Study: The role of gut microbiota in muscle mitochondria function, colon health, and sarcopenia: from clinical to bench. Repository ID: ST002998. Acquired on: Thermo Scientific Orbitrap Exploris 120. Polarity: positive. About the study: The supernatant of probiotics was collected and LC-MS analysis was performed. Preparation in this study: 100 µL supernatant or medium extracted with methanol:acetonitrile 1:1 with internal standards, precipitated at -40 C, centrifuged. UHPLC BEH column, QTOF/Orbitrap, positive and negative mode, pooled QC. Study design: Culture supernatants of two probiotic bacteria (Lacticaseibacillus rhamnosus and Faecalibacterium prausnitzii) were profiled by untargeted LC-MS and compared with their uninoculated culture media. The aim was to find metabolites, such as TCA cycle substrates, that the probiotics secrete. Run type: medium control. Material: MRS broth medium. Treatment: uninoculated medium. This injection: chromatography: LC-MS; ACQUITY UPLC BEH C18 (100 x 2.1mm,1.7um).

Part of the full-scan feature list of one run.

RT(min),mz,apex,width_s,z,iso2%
2.08,703.8,1.1e6,5,-,-
2.08,812.2,9.7e5,5,-,-
2.08,552.4,7.8e5,5,-,-
2.08,247.1,5.5e5,5,-,-
2.09,261.1,4.4e6,3,1,-
2.09,123.1,3.5e6,4,-,-
2.09,811.5,2.8e6,11,-,-
2.09,631.1,2.7e6,3,-,-
2.09,283.1,2.2e6,3,-,-
2.09,592.4,1.8e6,6,1,-
2.09,796.5,1.7e6,9,1,-
2.09,1062.6,1.5e6,11,-,-
2.09,564.8,1.5e6,8,-,-
2.09,753.8,1.4e6,3,1,-
2.09,754.2,1.3e6,4,-,-
2.09,729.5,1.3e6,11,-,-
2.09,781.8,1.3e6,11,-,-
2.09,782.5,1.2e6,11,-,-
2.09,743.8,1.1e6,5,-,-
2.09,266.1,1.1e6,3,-,-
2.09,754.5,9.6e5,3,-,-
2.09,729.1,9.0e5,11,-,-
2.09,704.5,8.9e5,5,-,-
2.09,759.1,8.3e5,7,-,-
2.09,547.3,7.9e5,7,-,-
2.09,1122.2,7.8e5,3,-,-
2.09,719.1,7.7e5,4,-,-
2.09,819.3,7.4e5,4,-,-
2.09,550.8,7.3e5,9,-,-
2.09,758.5,7.3e5,14,-,-
2.09,773.5,6.6e5,14,-,-
2.09,350.2,6.6e5,3,-,-
2.09,299.1,6.1e5,13,-,-
2.10,236.1,3.8e6,5,-,-
2.10,258.1,3.1e6,4,-,-
2.10,592.9,1.2e6,5,-,-
2.10,718.8,1.1e6,5,-,-
2.10,368.2,7.8e5,4,-,-
2.10,718.5,7.8e5,4,-,-
2.10,551.2,7.1e5,4,-,-
